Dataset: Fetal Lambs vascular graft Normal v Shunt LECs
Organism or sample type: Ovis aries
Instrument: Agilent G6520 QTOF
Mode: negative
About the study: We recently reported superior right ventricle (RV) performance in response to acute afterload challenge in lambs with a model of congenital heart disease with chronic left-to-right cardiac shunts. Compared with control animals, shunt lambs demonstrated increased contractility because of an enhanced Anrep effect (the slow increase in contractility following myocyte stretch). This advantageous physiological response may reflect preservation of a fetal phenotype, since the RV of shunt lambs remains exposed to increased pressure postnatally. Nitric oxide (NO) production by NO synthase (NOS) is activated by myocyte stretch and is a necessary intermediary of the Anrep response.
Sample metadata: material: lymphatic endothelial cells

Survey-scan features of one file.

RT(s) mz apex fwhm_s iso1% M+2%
1170 433.294 2.2e3 20 - -
1170 956.974 1.5e3 76 - -
1170 352.853 1.2e3 11 - -
1170 300.993 1.1e3 10 - -
1170 1031.019 1.0e3 26 - -
1170 473.267 1.0e3 23 - -
1171 216.924 1.1e3 15 - -
1171 280.234 9.1e2 19 - -
1172 193.025 2.3e3 4 - -
1172 194.883 1.7e3 12 - -
1172 410.855 1.4e3 14 30 -
1172 1031.011 9.9e2 83 - -
1172 406.864 9.4e2 46 - -
1173 136.872 1.0e3 22 - -
1174 258.919 2.1e3 29 - -
1174 77.040 1.7e3 26 - -
1174 223.021 1.3e3 80 - -
1174 155.947 1.0e3 33 - -
1174 199.170 1.0e3 19 - -
1175 122.032 1.9e3 35 - -
1175 116.961 1.6e3 26 - -
1175 276.945 1.4e3 17 - -
1175 122.968 1.1e3 26 - -
1175 418.901 9.3e2 17 - -
1175 337.895 9.0e2 19 - -
1175 397.863 8.8e2 22 - -
1176 292.889 2.0e3 14 - -
1176 706.994 1.9e3 78 - -
1176 166.022 1.8e3 27 - -
1176 300.997 1.3e3 9 - -
1177 474.844 2.1e3 22 - -
1177 412.838 1.4e3 19 - -
1177 311.167 9.6e2 14 - -
1178 534.807 9.5e2 15 32 -
1179 362.049 1.3e3 28 - -
1179 176.929 1.1e3 13 - -
1179 291.197 1.0e3 9 - -
1179 278.946 1.0e3 9 - -
1179 222.027 9.9e2 10 - -
1180 292.892 1.9e3 9 - -
1180 254.901 1.9e3 32 - -
1180 558.059 1.0e3 20 - -
1180 309.504 9.5e2 9 - -
1180 872.109 9.4e2 9 - -
1180 216.927 9.2e2 7 - -
1180 148.970 8.8e2 8 - -
1181 743.056 1.6e3 10 29 -
1181 252.904 1.5e3 33 - -
1181 807.989 1.4e3 59 - -
1181 436.860 1.4e3 25 - -
1182 276.949 1.3e3 6 - -
1183 174.953 1.7e3 24 - -
1183 226.945 1.5e3 10 - -
1183 158.924 1.4e3 10 - -
1184 851.131 2.1e3 9 - -
1184 192.883 1.7e3 25 - -
1184 136.871 1.1e3 11 - -
1184 442.958 9.9e2 6 - -
1184 476.927 9.0e2 6 - -
1185 766.014 1.0e3 7 - -
1187 220.908 1.1e3 10 - -
1195 191.017 1.7e3 6 - -
1195 453.534 1.5e3 7 - -
1195 490.537 9.8e2 10 - -
1196 193.025 2.0e3 19 - -
1196 415.545 1.2e3 12 - -
1196 275.017 1.1e3 20 - -
1196 853.078 1.1e3 17 - -
1196 512.016 1.0e3 9 - -
1196 473.030 1.0e3 14 - -
1196 890.068 9.7e2 18 - -
1197 890.058 1.0e3 8 - -
1197 396.852 9.3e2 8 - -
1198 276.947 1.2e3 23 - -
1198 866.005 1.2e3 65 62 -
1199 472.526 2.2e3 21 - -
1199 782.010 1.8e3 12 - -
1199 652.043 1.1e3 14 - -
1200 691.974 1.1e3 43 - -
1200 424.836 9.3e2 6 - -
1201 315.023 2.3e3 14 - -
1201 357.087 1.8e3 14 - -
1201 575.084 1.4e3 13 - -
1201 928.049 1.2e3 17 48 38
1202 407.550 1.7e3 13 - -
1202 222.028 1.1e3 23 - -
1203 381.086 2.1e3 15 - -
1203 408.860 1.1e3 14 - -
1203 352.921 1.0e3 14 - -
1204 868.058 1.1e3 15 - -
1204 254.698 1.1e3 9 - -
1204 427.023 9.3e2 8 - -
1204 819.090 9.1e2 9 - -
1204 674.059 9.1e2 13 67 -
1204 824.109 9.1e2 13 51 -
1205 395.547 2.0e3 14 33 -
1205 910.034 1.5e3 14 - -
1205 742.069 1.1e3 23 - -
1205 285.024 1.0e3 13 - -
1206 908.042 2.2e3 16 - -
